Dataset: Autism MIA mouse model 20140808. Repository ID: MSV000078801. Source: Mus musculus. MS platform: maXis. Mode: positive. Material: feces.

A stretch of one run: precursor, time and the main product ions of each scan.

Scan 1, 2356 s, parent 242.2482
strong (>30%): 242.2488
medium (5-30%): 227.1221 240.2800 209.1526 185.1039 130.9665 197.1094 153.0778 199.1273 217.0300

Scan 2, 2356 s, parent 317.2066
strong (>30%): 317.2039
medium (5-30%): 222.1955 102.9576 151.0695 315.2332 315.0974 281.2391 299.0804 315.1875 226.0386

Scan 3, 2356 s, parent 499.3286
strong (>30%): 499.3294 497.3718
medium (5-30%): 496.8129 497.3310 147.1193 496.2974 466.8051 188.0999 202.1269 469.3993

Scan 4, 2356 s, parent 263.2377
strong (>30%): 261.1298 105.0687
medium (5-30%): 177.1431 240.1043 219.2090 207.1244 147.1145 234.7426
weak (<5%): 256.2503

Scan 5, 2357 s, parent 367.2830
strong (>30%): 367.2816 365.2004 365.2916 199.1105 133.0936
medium (5-30%): 365.3282 215.1797 228.8936 305.2536 210.7978

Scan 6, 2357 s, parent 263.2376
strong (>30%): 261.1332 109.1159 224.0903 211.8410 245.1743 107.0919 245.2365 197.1286 234.1485 119.0814

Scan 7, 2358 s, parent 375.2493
strong (>30%): 375.2481
medium (5-30%): 131.0778 360.1394 185.0955 344.2915 317.2148 159.1091 315.1887 373.3073 357.2314

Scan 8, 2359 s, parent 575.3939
strong (>30%): 575.3927
medium (5-30%): 573.3836 211.1413 573.3517 532.3237 95.0976 226.9511 379.2157 476.4213 137.0614

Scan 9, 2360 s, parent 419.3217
strong (>30%): 419.3192 149.0258 417.3013 165.0951 331.2460 227.0230 400.2824 401.3493 189.8547 155.0150

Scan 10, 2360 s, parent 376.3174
strong (>30%): 376.3177 347.2585 374.2409
medium (5-30%): 192.0611 294.1385 119.9706 296.9656 357.2549 234.0027 374.1601

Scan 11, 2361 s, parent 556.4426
strong (>30%): 556.4407 542.3601 542.3475 218.1183 539.4495 539.4195 487.3123 371.2545 553.4126 182.1562

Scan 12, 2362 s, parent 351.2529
strong (>30%): 351.2514 349.1746 349.2680
medium (5-30%): 349.2604 349.2303 294.2888 309.1220 171.1188 114.0879 184.0777

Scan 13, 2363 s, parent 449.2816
strong (>30%): 449.2809 431.2667 433.2560 373.1980 432.2630
medium (5-30%): 447.2671 447.3419 95.0899 216.1090 290.9384

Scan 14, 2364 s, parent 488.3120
strong (>30%): 445.2601 485.3516 486.1104 367.3029 133.0935 445.2949 333.6895 335.9672 421.1835 115.0370

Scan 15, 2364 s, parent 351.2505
strong (>30%): 349.1885 348.2062 349.3091 234.1851 349.2511 107.0405 331.2937 184.0732 189.1128 198.1602

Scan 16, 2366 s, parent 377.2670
strong (>30%): 377.2691 375.2513
medium (5-30%): 284.2414 253.1876 281.2022 149.0258 191.1748 363.1913 149.1326 171.1134

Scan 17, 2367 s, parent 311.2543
strong (>30%): 311.2567 309.2087 238.2068 119.0815 169.1242 269.2709 149.1302 257.0592 287.2800 309.2826

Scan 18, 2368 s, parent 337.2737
strong (>30%): 337.2752 335.2151
medium (5-30%): 119.0902 179.1414 297.7611 95.0821 279.1320 323.1247 335.2862 334.3475

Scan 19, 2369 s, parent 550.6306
strong (>30%): 550.6275 548.3423
medium (5-30%): 481.3864 481.3289 336.1788 155.0695 242.1451 267.1672 339.2849 343.8234

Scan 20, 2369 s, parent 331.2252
strong (>30%): 331.2261
medium (5-30%): 329.1964 163.1070 276.1600 240.2689 293.2253 135.1199 237.2288 265.9627 175.1504

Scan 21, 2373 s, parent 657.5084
strong (>30%): 655.4908 654.4263 363.2476 302.1402 165.0351 655.9176 521.2013
medium (5-30%): 164.0709 227.2088 655.5607

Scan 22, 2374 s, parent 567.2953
strong (>30%): 567.2961
medium (5-30%): 565.3770 550.2545 549.4205 504.3799 564.4315 565.2861 548.4251 551.2591 553.4211

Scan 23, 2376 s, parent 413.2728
strong (>30%): 411.2898 413.2680 398.2636 285.1906 347.1901 199.1045 174.0887 135.1151 177.0925 188.0969

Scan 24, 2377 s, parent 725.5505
strong (>30%): 725.5532 542.4953 723.5261 722.5143 543.4831
medium (5-30%): 398.3824 723.4754 721.4784 343.1852 722.4578

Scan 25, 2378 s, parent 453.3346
strong (>30%): 453.3353 187.0341 451.3181 450.3336
medium (5-30%): 126.9582 284.9487 115.0386 231.1397 419.7967 58.9937

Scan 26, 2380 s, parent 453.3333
strong (>30%): 453.3327 187.0351 218.1587 451.3360 451.2483
medium (5-30%): 350.2570 188.0722 385.1860 385.2211 114.0749

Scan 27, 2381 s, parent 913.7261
strong (>30%): 439.3550 459.3444 421.3522 479.3421 455.3078 480.3498 231.1833 219.1791 456.3167 911.5948

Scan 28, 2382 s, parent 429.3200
strong (>30%): 429.3179
medium (5-30%): 427.2802
weak (<5%): 161.1347 392.3456 271.2087 165.0912 199.0065 195.8076 342.8911 225.1134

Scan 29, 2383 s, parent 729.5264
strong (>30%): 729.5248 727.5276 501.8511 184.0705
medium (5-30%): 668.4843 339.2963 725.5096 666.5143 725.5539 355.2469

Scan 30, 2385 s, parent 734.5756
strong (>30%): 184.0753 572.5270 185.0756 732.4470 731.4399 554.5074 731.4761 573.5248 731.5522 730.5457

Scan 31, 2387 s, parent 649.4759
strong (>30%): 509.4533 647.4545 646.4820 507.4445 510.4540 262.2557 319.2160 209.0866 421.2622 544.8532

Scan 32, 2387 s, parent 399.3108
strong (>30%): 278.2926 283.2638 224.1473 397.2390 187.1006 283.8698 275.1371 331.1560 174.0918 275.1898

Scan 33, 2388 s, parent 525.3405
strong (>30%): 525.3388
medium (5-30%): 523.5989 523.3618 522.5842 523.3240 181.1272 440.2654 515.1826 172.1218 270.3164

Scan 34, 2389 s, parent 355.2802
strong (>30%): 355.2785
medium (5-30%): 314.3004 123.1231 122.0993 353.2608 126.0372 197.0900 184.0747 265.2761 313.2895

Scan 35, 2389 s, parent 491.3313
strong (>30%): 489.3076 491.3274 491.3347 488.3181 488.3504 427.2757
medium (5-30%): 488.2784 488.4323 385.3940 475.4069

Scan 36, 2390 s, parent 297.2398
strong (>30%): 297.2389
medium (5-30%): 257.2507 109.0247 174.0838 219.2090 286.1725 242.1545 283.2501 203.1883 179.1548

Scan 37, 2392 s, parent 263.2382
strong (>30%): 261.1242 82.8840 159.0115 243.0620 217.7717 124.0980 232.0965 245.2119 261.0984 263.2363

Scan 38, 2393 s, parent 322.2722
strong (>30%): 322.2725
medium (5-30%): 320.2218 287.3208 319.1804 162.1284 242.1979 288.1944 253.1626 276.2264 279.0958

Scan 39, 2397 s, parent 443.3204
strong (>30%): 378.2747 443.3228 377.2628 177.1615 409.3099 145.1074 231.1491 174.0863 192.1135 405.3107

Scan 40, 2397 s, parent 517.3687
strong (>30%): 517.3640 477.3309
medium (5-30%): 515.3546 137.0566 389.3369 514.3923 478.3482 479.3652 176.1044 242.1079

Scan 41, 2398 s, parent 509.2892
strong (>30%): 509.2859
medium (5-30%): 104.1069 189.1184 166.0610 386.2646 352.0611 201.0482 142.0695 468.3312 494.2983

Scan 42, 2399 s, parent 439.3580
strong (>30%): 422.2659 119.0837 437.3784 177.1297 197.1539 281.1923 159.1157 299.2165 218.1522 284.2054

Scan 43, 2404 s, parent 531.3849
strong (>30%): 529.3901 529.4313 147.1166 253.1013 121.1035 248.2161 398.0216 483.3599 224.1349 520.3575

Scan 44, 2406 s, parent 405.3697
strong (>30%): 403.2738 403.2187 136.0437 402.3190 151.0840 102.0858 278.2324 164.1014 167.9419 319.1302

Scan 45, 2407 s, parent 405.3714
strong (>30%): 405.3705
medium (5-30%): 403.3069 149.1300 133.1002 184.0800 361.2606 403.2209 106.0695 120.0053 137.0472

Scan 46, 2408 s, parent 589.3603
strong (>30%): 589.3618 574.4393 587.4128 586.4469 586.3329 587.5314 575.4291
medium (5-30%): 586.3954 109.0244 574.4308

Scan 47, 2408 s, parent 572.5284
strong (>30%): 232.1323 218.1176 314.1795 441.3118 185.1332 333.1916 570.3021 219.1555 570.3538 151.1498

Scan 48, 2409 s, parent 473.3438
strong (>30%): 433.3066 342.2591 471.3384 342.2284 471.2719 471.3935 471.3086 172.0901 162.0597 431.2324

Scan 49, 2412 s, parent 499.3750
strong (>30%): 431.3504 497.3601 432.3549
medium (5-30%): 372.2159 161.0591 320.1329 429.3544 234.1214 141.9914 496.3179

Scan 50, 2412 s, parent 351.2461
strong (>30%): 349.1924 264.2737 138.0597 263.2394 303.1830 333.3069 292.2830
medium (5-30%): 128.1374 137.0941 264.3310

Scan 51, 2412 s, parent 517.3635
strong (>30%): 517.3699 515.3636 377.2629 378.2692 478.3201 477.3278
medium (5-30%): 515.3530 245.1341 167.1724 343.1712

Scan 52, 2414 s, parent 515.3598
strong (>30%): 515.3623 513.3557 513.3978 218.1152 377.2624 512.3193 238.2530 378.2640 233.1337 347.1907

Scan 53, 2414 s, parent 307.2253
strong (>30%): 307.2225
medium (5-30%): 305.3042 305.2515 305.1526 304.3015 110.0631 112.0833 245.9222 305.2287 135.1177

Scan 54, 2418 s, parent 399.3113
strong (>30%): 399.3072 397.3201 331.2229 397.1745
medium (5-30%): 385.3396 380.3086 332.2708 397.3912 317.6966 397.2366

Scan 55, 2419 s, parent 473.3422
strong (>30%): 471.3388 471.3499 473.3381 403.2703
medium (5-30%): 173.0908 431.3567 438.3310 391.1060 470.3589 433.3107

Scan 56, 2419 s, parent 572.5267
strong (>30%): 570.4628 371.2350 145.1002 234.1457 147.1168 524.3391 205.1857 152.0976 341.2730 174.0548

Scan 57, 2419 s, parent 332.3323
strong (>30%): 332.3344 263.2374 227.2328 151.1183
medium (5-30%): 207.1757 295.2658 121.1059 225.1872 313.2574 135.0875

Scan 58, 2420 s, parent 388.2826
strong (>30%): 388.2787 385.3042
medium (5-30%): 306.1538 361.3935 386.2953 343.1452 386.2372 282.1233 133.0912 317.1335

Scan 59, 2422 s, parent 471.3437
strong (>30%): 471.3434
medium (5-30%): 469.3011 469.3351 205.0316 411.3815 336.2512 365.1982 454.2334 335.3075 234.1453

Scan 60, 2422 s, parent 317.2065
strong (>30%): 317.2070 263.1228 105.0746 235.1779 230.1251
medium (5-30%): 299.1829 287.2864 271.0354 259.1353 260.0900

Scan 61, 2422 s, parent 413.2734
strong (>30%): 411.3274 151.0779 191.1062 187.1462 105.0644 289.2614 219.1379 121.1013 147.1166 396.2976

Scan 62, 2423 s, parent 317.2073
strong (>30%): 317.2084
medium (5-30%): 273.1806 315.1497 223.2783 290.1821 173.9654 167.1053 189.9476 315.2274 126.0793

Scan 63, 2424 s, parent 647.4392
strong (>30%): 509.4577 645.4854 335.2536 645.4296 336.2617 630.4868 333.2413 644.4597 432.1743 352.2099

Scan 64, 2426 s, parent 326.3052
strong (>30%): 326.3017 308.2959
medium (5-30%): 137.0966 244.2199 121.0995 140.1423 308.2628 241.1686 293.2632 285.2585

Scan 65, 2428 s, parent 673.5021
strong (>30%): 673.5060 357.2773
medium (5-30%): 671.4431 376.2557 670.5356 670.4805 120.9638 355.2625 195.0047 399.3089

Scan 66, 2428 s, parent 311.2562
strong (>30%): 311.2545
medium (5-30%): 55.9358 223.0977 183.1371 278.2395 279.8838 189.1651 229.1946 122.1037 133.1373

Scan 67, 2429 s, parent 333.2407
strong (>30%): 333.2408
medium (5-30%): 331.2269
weak (<5%): 241.2590 114.1261 318.7822 305.2220 154.9060 240.2655 58.9709 158.1000

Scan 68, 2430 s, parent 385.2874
strong (>30%): 317.2012 341.2435 286.1554 159.0289 383.3115 176.1492 238.7318 159.1368 128.0608 299.2830

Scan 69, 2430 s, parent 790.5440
strong (>30%): 184.0722
medium (5-30%): 788.5468 583.5093 465.3482 317.2013 788.6035 787.6594 786.5544 355.2506 130.0713

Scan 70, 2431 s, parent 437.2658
strong (>30%): 218.1514 437.2682 419.2677 189.1170 434.3203 284.1976 420.2612 202.1124 424.2920 188.1078

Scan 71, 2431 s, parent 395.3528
strong (>30%): 395.3469 393.3214 393.2034
medium (5-30%): 134.1015 379.3045 354.1720 123.0448 359.3059 361.2648 393.2942

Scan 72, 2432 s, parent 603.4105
strong (>30%): 603.4034 601.4497
medium (5-30%): 589.4799 185.1306 412.3460 569.8617 142.0432 406.7446 192.0691 548.3335

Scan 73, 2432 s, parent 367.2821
strong (>30%): 367.2825 365.2705
medium (5-30%): 332.3285 338.3328 280.9818 365.1298 365.0880 306.2299 299.2035 162.0875

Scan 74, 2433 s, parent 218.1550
strong (>30%): 144.0862 157.1013 61.9719 122.0484 202.1236 188.0995

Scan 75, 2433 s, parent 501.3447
strong (>30%): 501.3421 485.3055 484.3035 499.3284 499.3654 372.2148
medium (5-30%): 218.1168 486.3595 432.3600 498.3871

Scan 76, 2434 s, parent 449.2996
strong (>30%): 449.2952 187.0362 205.0518 381.3444 389.2716 447.3787 165.0938 358.3042 218.1561 345.2073

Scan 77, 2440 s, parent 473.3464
strong (>30%): 471.3339 473.3424
medium (5-30%): 470.3596 335.2517 160.0763 299.1764 453.3714 337.1456 471.4060 328.3823

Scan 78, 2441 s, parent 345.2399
strong (>30%): 345.2376
medium (5-30%): 329.2622 314.8255 252.9283 261.0244 343.3037 156.1385 272.1320 337.1859 277.1358

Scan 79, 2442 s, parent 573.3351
strong (>30%): 573.3314
medium (5-30%): 301.0809 571.3823 300.0817 267.1017 571.4474 555.4509 570.3621 264.0433 287.1486

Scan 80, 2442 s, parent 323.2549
strong (>30%): 321.2339 323.2573 111.8687 247.2493 135.1176 265.2667 143.9170 137.1336 135.1338 257.0783

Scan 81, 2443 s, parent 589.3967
strong (>30%): 589.3960 574.4186
medium (5-30%): 587.4815 575.4420 587.3975 549.4151 587.7681 324.1943 186.0898 213.0642

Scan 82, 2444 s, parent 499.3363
strong (>30%): 484.3103 372.2149 485.3127 429.3327 431.3596 216.1382 496.3045 218.1120 497.3503 330.1574

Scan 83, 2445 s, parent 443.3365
strong (>30%): 443.3334 441.3238 441.2582
medium (5-30%): 256.1712 285.6945 424.3722 373.2639 173.0957 133.0750 161.1194

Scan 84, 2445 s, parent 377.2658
strong (>30%): 377.2619 375.2195 141.0874 149.1713
medium (5-30%): 313.2182 239.0297 375.2835 169.0258 220.1399 166.0198

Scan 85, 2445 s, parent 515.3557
strong (>30%): 515.3546 513.3275 512.3403
medium (5-30%): 479.3461 511.9097 202.1208 213.1829 157.1263 512.4062 161.9989

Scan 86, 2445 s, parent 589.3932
strong (>30%): 589.3919 587.4128 574.4224
medium (5-30%): 587.2842 178.1418 153.1291 390.3626 218.1030 333.2499 349.1899

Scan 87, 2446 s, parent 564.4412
strong (>30%): 429.3298 562.4229 564.4396 548.4158 561.3956 562.3391 202.1240 430.3306 548.5322 549.4074

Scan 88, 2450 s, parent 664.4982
strong (>30%): 523.4670 664.5063 524.4743
medium (5-30%): 662.4644 661.4509 661.5397 661.4969 525.4947 646.5125 661.5800

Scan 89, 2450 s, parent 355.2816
strong (>30%): 355.2810 331.2949
medium (5-30%): 172.0875 338.3440 306.2545 138.1693 332.1508 286.1385 322.2600 295.2716

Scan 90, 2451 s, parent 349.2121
strong (>30%): 349.2099
medium (5-30%): 135.1205 346.2516 347.1727 184.0687 334.1800 94.0668 181.0465 150.9691 294.0940

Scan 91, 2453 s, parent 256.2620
strong (>30%): 185.1334 154.9654 199.1242 254.1058 133.9459
medium (5-30%): 184.1958 136.1665 84.9037

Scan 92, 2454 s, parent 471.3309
strong (>30%): 469.3466 253.1367 394.1512 457.7792 421.2690 468.2747 369.2947 438.4097 121.1013 247.2021

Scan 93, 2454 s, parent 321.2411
strong (>30%): 319.3085 321.2399 319.2294 123.0875 197.0811 229.1911 224.1349 113.0748 149.9130 304.3435

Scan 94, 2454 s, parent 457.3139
strong (>30%): 457.3153
medium (5-30%): 455.3167 410.2814 165.0962 218.1236 312.7329 149.1374 359.2531 385.2214 398.9901

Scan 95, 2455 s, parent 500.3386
strong (>30%): 484.3045 485.3072 372.2088
medium (5-30%): 216.1324 244.1303 498.3545 430.3382 431.3416 242.1198 497.3624

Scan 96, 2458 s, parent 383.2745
strong (>30%): 381.2581 147.1143 98.0579 257.7195 380.7272 172.1215 381.2857 307.1495 167.1543 235.8922

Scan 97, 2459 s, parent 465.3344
strong (>30%): 465.3283 463.3183 425.3448
medium (5-30%): 448.2703 463.2805 260.1227 148.0760 302.3735 175.0164 447.2983

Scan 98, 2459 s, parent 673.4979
strong (>30%): 673.4977
medium (5-30%): 671.4626 120.9651 357.2773 333.2471 670.5468 669.5211 363.2472 671.4096 375.2798

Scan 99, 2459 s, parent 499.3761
strong (>30%): 499.3736 485.3122 430.3345 497.3484 242.1128 484.3406 484.2930 188.1136 429.3447 317.2330

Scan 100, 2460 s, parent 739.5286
strong (>30%): 739.5374 184.0751 737.5001
medium (5-30%): 736.5127 349.1994 418.7717 313.2823 581.6096 691.8571 573.5323

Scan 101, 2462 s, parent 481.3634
strong (>30%): 481.3626 479.3500 479.2888 478.3006 123.0437 308.2893 219.1532 358.2896
medium (5-30%): 265.1465 336.2922

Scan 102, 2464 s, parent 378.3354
strong (>30%): 378.3365 376.3336 376.2312 311.2509
medium (5-30%): 312.1848 344.2511 318.2783 173.0881 277.1754 373.6986

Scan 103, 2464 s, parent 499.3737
strong (>30%): 497.3533 482.3771 497.4638 238.0043 497.4047 302.2348
medium (5-30%): 167.0772 496.3704 299.1317 457.3584

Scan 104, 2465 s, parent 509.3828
strong (>30%): 509.3813 465.3321 466.3351 507.3377 507.3228
medium (5-30%): 467.3389 202.0927 155.0075 406.3159 164.0912

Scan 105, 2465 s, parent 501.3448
strong (>30%): 499.3671 411.8095 484.2936 189.1046 380.9600 369.2452 195.0126 260.0999 481.3250 265.8167

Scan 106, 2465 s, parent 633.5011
strong (>30%): 631.4947 631.4265 633.5051 630.4797 351.2577 337.2879 555.8327 337.2367 599.5163
medium (5-30%): 331.1770

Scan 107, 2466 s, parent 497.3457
strong (>30%): 429.3319 482.3541 131.8422 201.1158 202.1011 182.1156 190.0875 269.0913 312.2093 453.4120

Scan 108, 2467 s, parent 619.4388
strong (>30%): 619.4354 617.3922 617.4415 616.3745
medium (5-30%): 617.4802 105.0698 617.5707 616.5748 368.2715 322.1709

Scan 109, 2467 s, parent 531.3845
strong (>30%): 531.3843 529.3711 234.1546
medium (5-30%): 251.0279 340.2450 218.0797 349.2124 242.1109 528.8149 529.2710

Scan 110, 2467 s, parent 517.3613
strong (>30%): 517.3663 515.3547 514.3289 115.0370 515.4301 108.0158 500.3909 230.1162 481.1418 161.0211

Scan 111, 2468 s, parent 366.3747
strong (>30%): 366.3693 349.3448 147.1118 161.0160 223.0882 125.0966 133.1026 299.2025 288.2749 284.2613

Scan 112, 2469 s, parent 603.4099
strong (>30%): 603.4105 601.4124 601.4692 216.0641 600.4045
medium (5-30%): 600.5079 532.3646 245.2240 265.1654 367.7564

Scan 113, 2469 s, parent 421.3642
strong (>30%): 421.3623 419.3500
medium (5-30%): 153.0574 419.3209 232.0602 153.0753 173.1311 125.0573 237.0912 303.1935

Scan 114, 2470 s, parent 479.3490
strong (>30%): 479.3487 355.2133 476.3730
medium (5-30%): 255.1311 477.3515 219.2150 280.1664 188.1109 461.2241 137.1058

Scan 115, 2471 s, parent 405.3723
strong (>30%): 405.3708
medium (5-30%): 283.8629 159.1157 147.0904 309.2269 403.3320 371.1548 175.1190 289.1944 189.1185

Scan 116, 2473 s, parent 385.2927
strong (>30%): 385.2884 383.2817 159.1118 383.3313 199.0570 305.1144 382.4053 191.0264 218.0886 147.8944

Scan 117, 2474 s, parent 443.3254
strong (>30%): 443.3289 441.3141 440.3131
medium (5-30%): 384.2935 388.2719 122.0947 317.0556 187.1425 380.2503 273.1284

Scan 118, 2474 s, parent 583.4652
strong (>30%): 583.4673 581.4402 383.2846 242.1451 247.1586 130.1689 537.2789 548.3157 581.3295 135.1153
